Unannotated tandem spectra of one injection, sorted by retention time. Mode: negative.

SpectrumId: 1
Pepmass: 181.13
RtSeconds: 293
m_z: [180.84]
abundance: [100]

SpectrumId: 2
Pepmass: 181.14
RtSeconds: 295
m_z: [180.84,100.93]
abundance: [100,33]

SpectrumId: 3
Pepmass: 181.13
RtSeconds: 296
m_z: [180.84,180.83,100.93]
abundance: [100,36,19]

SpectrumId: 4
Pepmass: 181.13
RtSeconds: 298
m_z: [180.84,100.93]
abundance: [100,16]

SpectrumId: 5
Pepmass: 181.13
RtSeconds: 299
m_z: [180.84,180.83,158.88,100.93]
abundance: [100,20,18,61]

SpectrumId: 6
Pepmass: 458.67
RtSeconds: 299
m_z: [126.90]
abundance: [100]

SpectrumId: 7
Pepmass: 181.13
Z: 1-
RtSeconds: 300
m_z: [180.84]
abundance: [100]

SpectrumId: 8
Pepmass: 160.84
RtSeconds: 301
m_z: [160.85]
abundance: [100]

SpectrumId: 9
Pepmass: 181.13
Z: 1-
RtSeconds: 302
m_z: [180.84,100.93]
abundance: [100,46]

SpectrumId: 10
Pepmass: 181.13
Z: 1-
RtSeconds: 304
m_z: [180.84,100.93]
abundance: [100,33]

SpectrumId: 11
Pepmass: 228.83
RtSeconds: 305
m_z: [126.91]
abundance: [100]

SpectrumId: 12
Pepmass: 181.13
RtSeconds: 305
m_z: [180.84,180.36]
abundance: [100,19]

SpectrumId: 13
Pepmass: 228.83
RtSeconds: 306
m_z: [126.91]
abundance: [100]

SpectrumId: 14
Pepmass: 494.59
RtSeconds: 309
m_z: [280.91,276.82,126.91,114.98,103.00]
abundance: [44,39,100,26,26]

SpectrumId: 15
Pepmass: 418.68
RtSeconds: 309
m_z: [316.78,160.84,126.90]
abundance: [26,54,100]

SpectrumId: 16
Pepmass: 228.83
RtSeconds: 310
m_z: [126.91]
abundance: [100]

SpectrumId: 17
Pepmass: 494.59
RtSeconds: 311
m_z: [334.76,280.91,276.82,182.83,126.90]
abundance: [23,20,29,23,100]

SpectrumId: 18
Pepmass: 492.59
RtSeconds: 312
m_z: [199.61]
abundance: [100]

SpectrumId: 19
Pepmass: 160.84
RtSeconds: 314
m_z: [160.84]
abundance: [100]

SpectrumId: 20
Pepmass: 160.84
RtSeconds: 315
m_z: [161.10]
abundance: [100]

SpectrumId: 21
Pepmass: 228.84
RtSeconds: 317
m_z: [126.90]
abundance: [100]

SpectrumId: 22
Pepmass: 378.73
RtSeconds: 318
m_z: [126.90]
abundance: [100]

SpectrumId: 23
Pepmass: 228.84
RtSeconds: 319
m_z: [126.91]
abundance: [100]

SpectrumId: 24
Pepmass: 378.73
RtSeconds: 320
m_z: [182.82,126.91]
abundance: [99,100]

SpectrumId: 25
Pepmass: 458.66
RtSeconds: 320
m_z: [252.75,250.75]
abundance: [100,58]

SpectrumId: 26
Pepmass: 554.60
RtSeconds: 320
m_z: [393.75,380.73,378.73,376.73,254.83,126.90]
abundance: [19,21,100,46,18,30]

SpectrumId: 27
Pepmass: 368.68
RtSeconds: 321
m_z: [341.04,160.84,158.85,126.91]
abundance: [9,26,100,5]

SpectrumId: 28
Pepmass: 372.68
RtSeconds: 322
m_z: [162.84,160.84,158.85]
abundance: [32,100,16]

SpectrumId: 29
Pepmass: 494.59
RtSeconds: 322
m_z: [331.15,126.90]
abundance: [24,100]

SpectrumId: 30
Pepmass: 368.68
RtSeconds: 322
m_z: [160.84,158.85,126.91]
abundance: [55,100,16]

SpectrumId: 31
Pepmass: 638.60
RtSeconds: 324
m_z: [584.93,524.41,402.76,324.84,322.84,320.84,316.92,230.91,139.08,126.91]
abundance: [19,19,48,37,100,21,25,17,19,26]

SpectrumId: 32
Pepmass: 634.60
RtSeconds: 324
m_z: [402.77,400.75,378.83,322.84,320.84,320.82,310.84,214.84,180.83,126.91]
abundance: [32,37,30,100,67,51,28,39,28,38]

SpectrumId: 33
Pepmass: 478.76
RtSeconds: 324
m_z: [419.21,418.20,315.84,246.93,191.10,190.10,163.09,127.05,126.91]
abundance: [26,100,8,7,9,25,9,10,21]

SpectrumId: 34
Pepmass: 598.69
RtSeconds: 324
m_z: [438.84,282.89,132.02,126.90]
abundance: [39,47,43,100]

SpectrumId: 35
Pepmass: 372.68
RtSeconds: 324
m_z: [162.84,160.84,158.85,126.90]
abundance: [28,100,35,4]

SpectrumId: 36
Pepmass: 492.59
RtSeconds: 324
m_z: [184.82,182.83,126.90,103.01]
abundance: [50,47,100,36]

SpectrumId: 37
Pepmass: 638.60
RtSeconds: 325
m_z: [404.76,402.77,330.85,324.84,322.84,322.82,320.84,320.83,232.97,126.91]
abundance: [33,43,35,62,100,24,46,26,30,33]

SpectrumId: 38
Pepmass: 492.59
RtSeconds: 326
m_z: [250.90]
abundance: [100]

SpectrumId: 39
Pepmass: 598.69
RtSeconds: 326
m_z: [254.92,224.89,218.99,203.00,126.91]
abundance: [56,56,71,61,100]

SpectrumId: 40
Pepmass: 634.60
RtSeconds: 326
m_z: [402.77,401.59,398.75,376.83,372.67,322.84,322.83,320.84,234.98,163.75]
abundance: [69,71,93,75,75,97,87,100,60,71]

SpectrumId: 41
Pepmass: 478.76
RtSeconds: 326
m_z: [419.20,418.20,418.18,190.10,163.09,146.07,126.90]
abundance: [25,100,11,15,20,11,26]

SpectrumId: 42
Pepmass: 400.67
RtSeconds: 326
m_z: [180.83]
abundance: [100]

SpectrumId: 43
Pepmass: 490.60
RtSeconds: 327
m_z: [137.08,126.91]
abundance: [53,100]

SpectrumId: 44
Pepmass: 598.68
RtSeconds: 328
m_z: [545.27,298.92,298.90,282.91,216.83,170.85,126.91]
abundance: [59,100,78,80,59,59,69]

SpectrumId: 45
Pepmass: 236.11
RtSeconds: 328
m_z: [192.12,160.08]
abundance: [100,86]

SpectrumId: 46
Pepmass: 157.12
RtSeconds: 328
m_z: [157.12]
abundance: [100]

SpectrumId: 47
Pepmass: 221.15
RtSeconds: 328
m_z: [221.15]
abundance: [100]

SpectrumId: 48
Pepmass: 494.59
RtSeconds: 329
m_z: [337.98,126.91]
abundance: [22,100]

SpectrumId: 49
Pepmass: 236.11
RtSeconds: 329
m_z: [177.09,149.10,135.08]
abundance: [100,98,96]

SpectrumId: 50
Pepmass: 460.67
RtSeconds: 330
m_z: [238.75,126.90]
abundance: [58,100]

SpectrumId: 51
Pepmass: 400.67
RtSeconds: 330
m_z: [126.90]
abundance: [100]

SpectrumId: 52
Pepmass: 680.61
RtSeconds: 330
m_z: [600.68,598.69,436.83,434.83,300.92,300.91,298.92,293.18,231.99,219.00]
abundance: [66,40,37,44,52,42,100,71,40,71]

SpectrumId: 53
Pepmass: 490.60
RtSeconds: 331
m_z: [332.76,330.75,126.90]
abundance: [85,100,83]

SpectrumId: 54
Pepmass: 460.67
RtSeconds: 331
m_z: [161.83]
abundance: [100]

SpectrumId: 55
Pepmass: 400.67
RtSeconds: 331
m_z: [126.91]
abundance: [100]

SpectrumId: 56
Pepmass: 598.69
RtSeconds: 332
m_z: [474.84,300.92,284.92,218.99,126.91]
abundance: [35,40,38,40,100]

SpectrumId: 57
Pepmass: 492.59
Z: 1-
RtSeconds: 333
m_z: [334.76,126.91]
abundance: [43,100]

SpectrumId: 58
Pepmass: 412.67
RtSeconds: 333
m_z: [379.93,368.84]
abundance: [100,74]

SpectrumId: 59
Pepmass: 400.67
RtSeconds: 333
m_z: [126.91]
abundance: [100]

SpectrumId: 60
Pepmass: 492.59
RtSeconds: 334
m_z: [332.75,238.75,126.90]
abundance: [35,36,100]

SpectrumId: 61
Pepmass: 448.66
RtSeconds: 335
m_z: [372.68,370.68,172.84,160.84,158.85,126.90]
abundance: [8,6,8,50,27,100]

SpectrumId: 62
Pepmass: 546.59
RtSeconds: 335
m_z: [126.91]
abundance: [100]

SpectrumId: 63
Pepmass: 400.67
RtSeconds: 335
m_z: [126.91]
abundance: [100]

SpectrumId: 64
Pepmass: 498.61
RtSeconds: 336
m_z: [498.65,498.59,496.59,394.85,282.91,280.91,279.92,242.83,182.82,126.90]
abundance: [23,17,21,13,23,37,19,15,13,100]

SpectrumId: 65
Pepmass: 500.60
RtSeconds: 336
m_z: [250.95,126.90,112.98]
abundance: [26,100,29]

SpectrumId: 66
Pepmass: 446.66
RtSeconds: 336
m_z: [170.84,160.84,158.84,126.91]
abundance: [6,5,11,100]

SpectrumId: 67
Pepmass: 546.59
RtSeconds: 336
m_z: [126.91]
abundance: [100]

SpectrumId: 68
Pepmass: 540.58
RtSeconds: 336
m_z: [126.90]
abundance: [100]

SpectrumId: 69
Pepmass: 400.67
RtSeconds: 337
m_z: [126.91]
abundance: [100]

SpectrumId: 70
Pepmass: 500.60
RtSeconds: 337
m_z: [500.60,498.65,282.91,281.91,280.91,280.90,160.92,126.90,112.98]
abundance: [27,30,37,27,28,48,27,100,75]

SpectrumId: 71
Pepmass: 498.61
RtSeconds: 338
m_z: [498.64,498.58,282.91,281.91,280.91,162.84,126.90,112.99]
abundance: [13,19,33,14,27,13,100,18]

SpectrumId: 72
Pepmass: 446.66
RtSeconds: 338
m_z: [160.84,158.85,126.90]
abundance: [7,13,100]

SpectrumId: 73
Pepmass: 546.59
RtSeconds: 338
m_z: [126.91]
abundance: [100]

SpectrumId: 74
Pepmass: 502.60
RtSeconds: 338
m_z: [180.83,126.91,112.99]
abundance: [43,100,52]

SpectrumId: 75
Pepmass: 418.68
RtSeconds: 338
m_z: [160.84,126.91]
abundance: [22,100]

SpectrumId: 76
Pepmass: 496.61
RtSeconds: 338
m_z: [348.80,176.97,126.91]
abundance: [32,34,100]

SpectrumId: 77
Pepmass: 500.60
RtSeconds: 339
m_z: [126.91,114.98]
abundance: [100,41]

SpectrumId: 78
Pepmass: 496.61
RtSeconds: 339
m_z: [394.85,126.91]
abundance: [40,100]

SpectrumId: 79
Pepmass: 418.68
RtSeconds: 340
m_z: [286.74,191.92,185.18,160.85,126.91]
abundance: [23,18,14,20,100]

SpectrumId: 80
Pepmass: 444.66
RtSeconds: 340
m_z: [158.84,126.91]
abundance: [8,100]

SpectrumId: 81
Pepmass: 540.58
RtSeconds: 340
m_z: [126.90]
abundance: [100]

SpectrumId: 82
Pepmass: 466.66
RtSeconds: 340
m_z: [126.91]
abundance: [100]

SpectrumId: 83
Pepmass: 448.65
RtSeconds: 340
m_z: [160.84,158.84,126.91]
abundance: [17,7,100]

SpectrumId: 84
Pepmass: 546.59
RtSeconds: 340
m_z: [126.91]
abundance: [100]

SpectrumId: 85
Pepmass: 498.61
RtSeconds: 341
m_z: [258.92,126.90]
abundance: [14,100]

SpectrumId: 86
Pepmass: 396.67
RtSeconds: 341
m_z: [142.06]
abundance: [100]

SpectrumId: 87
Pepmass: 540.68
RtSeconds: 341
m_z: [172.84,126.90]
abundance: [8,100]

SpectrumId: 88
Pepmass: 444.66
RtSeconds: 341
m_z: [126.90]
abundance: [100]

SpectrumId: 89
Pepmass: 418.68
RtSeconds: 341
m_z: [160.84,126.90]
abundance: [22,100]

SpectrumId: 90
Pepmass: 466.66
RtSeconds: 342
m_z: [126.91]
abundance: [100]

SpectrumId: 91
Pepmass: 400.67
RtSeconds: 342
m_z: [126.90]
abundance: [100]

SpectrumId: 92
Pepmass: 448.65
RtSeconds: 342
m_z: [160.84,158.84,126.91]
abundance: [13,8,100]

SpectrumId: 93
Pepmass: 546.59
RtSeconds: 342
m_z: [126.91]
abundance: [100]

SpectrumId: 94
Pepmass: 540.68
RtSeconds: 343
m_z: [540.58,126.91]
abundance: [14,100]

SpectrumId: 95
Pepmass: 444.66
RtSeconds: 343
m_z: [126.91]
abundance: [100]

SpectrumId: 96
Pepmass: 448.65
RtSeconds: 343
m_z: [160.84,158.85,126.91]
abundance: [6,5,100]

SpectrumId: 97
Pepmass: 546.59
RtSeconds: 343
m_z: [126.91]
abundance: [100]

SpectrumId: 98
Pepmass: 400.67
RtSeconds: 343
m_z: [126.91]
abundance: [100]

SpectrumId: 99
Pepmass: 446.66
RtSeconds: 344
m_z: [126.91]
abundance: [100]

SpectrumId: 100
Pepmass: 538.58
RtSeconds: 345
m_z: [126.90]
abundance: [100]

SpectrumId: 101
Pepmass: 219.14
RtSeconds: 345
m_z: [219.14,174.84]
abundance: [100,79]

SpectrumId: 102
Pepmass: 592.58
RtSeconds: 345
m_z: [126.91]
abundance: [100]

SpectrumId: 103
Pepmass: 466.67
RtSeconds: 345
m_z: [126.90]
abundance: [100]

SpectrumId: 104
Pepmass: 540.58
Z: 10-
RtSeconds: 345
m_z: [542.58,542.56,540.58,538.58,460.66,458.65,380.75,336.86,334.76,126.91]
abundance: [31,11,41,34,14,26,10,11,7,100]

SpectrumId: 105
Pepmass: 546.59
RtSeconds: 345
m_z: [126.91]
abundance: [100]

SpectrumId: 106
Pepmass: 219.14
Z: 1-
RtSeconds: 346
m_z: [219.14,191.11,174.84,116.93]
abundance: [100,61,76,72]

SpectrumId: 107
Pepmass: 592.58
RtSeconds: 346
m_z: [126.91]
abundance: [100]

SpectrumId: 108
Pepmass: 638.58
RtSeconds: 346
m_z: [466.68,464.68,382.96,304.83,218.83,216.83,214.84,184.82,172.84,126.90]
abundance: [18,9,10,11,11,12,9,10,18,100]

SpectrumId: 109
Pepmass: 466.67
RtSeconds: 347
m_z: [126.91]
abundance: [100]

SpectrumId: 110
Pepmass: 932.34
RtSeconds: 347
m_z: [126.91]
abundance: [100]

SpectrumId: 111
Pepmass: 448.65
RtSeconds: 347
m_z: [126.91]
abundance: [100]

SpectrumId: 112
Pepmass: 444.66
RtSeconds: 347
m_z: [126.91]
abundance: [100]

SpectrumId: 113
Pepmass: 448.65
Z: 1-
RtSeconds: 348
m_z: [126.91]
abundance: [100]

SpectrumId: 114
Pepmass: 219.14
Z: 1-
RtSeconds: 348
m_z: [219.14]
abundance: [100]

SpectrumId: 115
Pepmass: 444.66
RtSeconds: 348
m_z: [126.91]
abundance: [100]

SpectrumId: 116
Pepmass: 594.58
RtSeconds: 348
m_z: [126.90]
abundance: [100]

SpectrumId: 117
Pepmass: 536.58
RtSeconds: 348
m_z: [126.91]
abundance: [100]

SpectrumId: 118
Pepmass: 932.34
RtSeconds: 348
m_z: [126.90]
abundance: [100]

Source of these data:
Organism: Asparagopsis taxiformis
MS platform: Bruker timsTOF
Time: Summer
Material: gametophyte thalli
Sampling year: 2022
This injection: temp: 24; sample source: sample
Data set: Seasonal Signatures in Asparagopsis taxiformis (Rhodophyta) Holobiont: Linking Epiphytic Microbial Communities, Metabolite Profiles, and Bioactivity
